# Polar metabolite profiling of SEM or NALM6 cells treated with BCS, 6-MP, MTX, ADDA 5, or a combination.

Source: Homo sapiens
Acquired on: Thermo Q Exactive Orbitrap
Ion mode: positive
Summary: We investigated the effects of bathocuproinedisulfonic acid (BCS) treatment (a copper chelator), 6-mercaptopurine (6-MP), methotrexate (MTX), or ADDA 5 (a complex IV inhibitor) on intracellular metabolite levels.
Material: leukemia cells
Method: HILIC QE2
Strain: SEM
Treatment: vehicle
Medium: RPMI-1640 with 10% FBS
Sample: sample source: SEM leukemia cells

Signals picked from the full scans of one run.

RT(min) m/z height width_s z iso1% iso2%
0.14 98.047 4.0e5 6 - - -
0.14 135.080 2.4e5 16 - - -
0.24 144.113 2.5e5 27 - - -
0.27 124.077 4.2e5 7 - - -
0.27 124.124 2.5e5 15 - - -
0.27 108.068 1.4e5 30 - - -
0.29 98.047 6.1e5 9 - - -
0.29 219.135 2.3e5 72 - - -
0.32 85.073 2.5e5 10 - - -
0.32 102.128 2.3e5 15 - - -
0.32 124.105 9.9e4 15 - - -
0.34 100.039 2.5e5 19 - - -
0.34 154.061 2.4e5 10 - - -
0.34 160.108 1.7e5 30 - - -
0.37 196.119 1.0e6 24 - - -
0.37 86.084 9.1e5 9 - - -
0.37 100.087 7.9e5 15 - - -
0.37 197.103 6.8e5 27 - - -
0.37 170.092 6.1e5 25 - - -
0.37 72.068 4.7e5 25 - - -
0.37 96.056 4.7e5 13 - - -
0.37 99.068 4.2e5 13 - - -
0.37 96.068 4.1e5 13 - - -
0.37 231.135 2.4e5 22 - - -
0.37 172.108 1.8e5 10 - - -
0.37 141.113 1.3e5 30 - - -
0.37 207.135 1.3e5 27 - - -
0.37 83.024 1.1e5 16 - - -
0.37 138.079 1.0e5 15 - - -
0.37 258.119 1.0e5 31 - - -
0.37 226.130 9.5e4 15 - - -
0.39 224.114 2.4e5 27 - - -
0.39 198.087 2.0e5 18 - - -
0.39 184.072 1.9e5 15 - - -
0.39 193.072 1.5e5 22 - - -
0.39 234.135 1.4e5 64 - - -
0.39 266.124 1.4e5 13 - - -
0.39 196.108 1.3e5 13 - - -
0.39 153.102 1.3e5 10 - - -
0.39 201.098 1.3e5 28 - - -
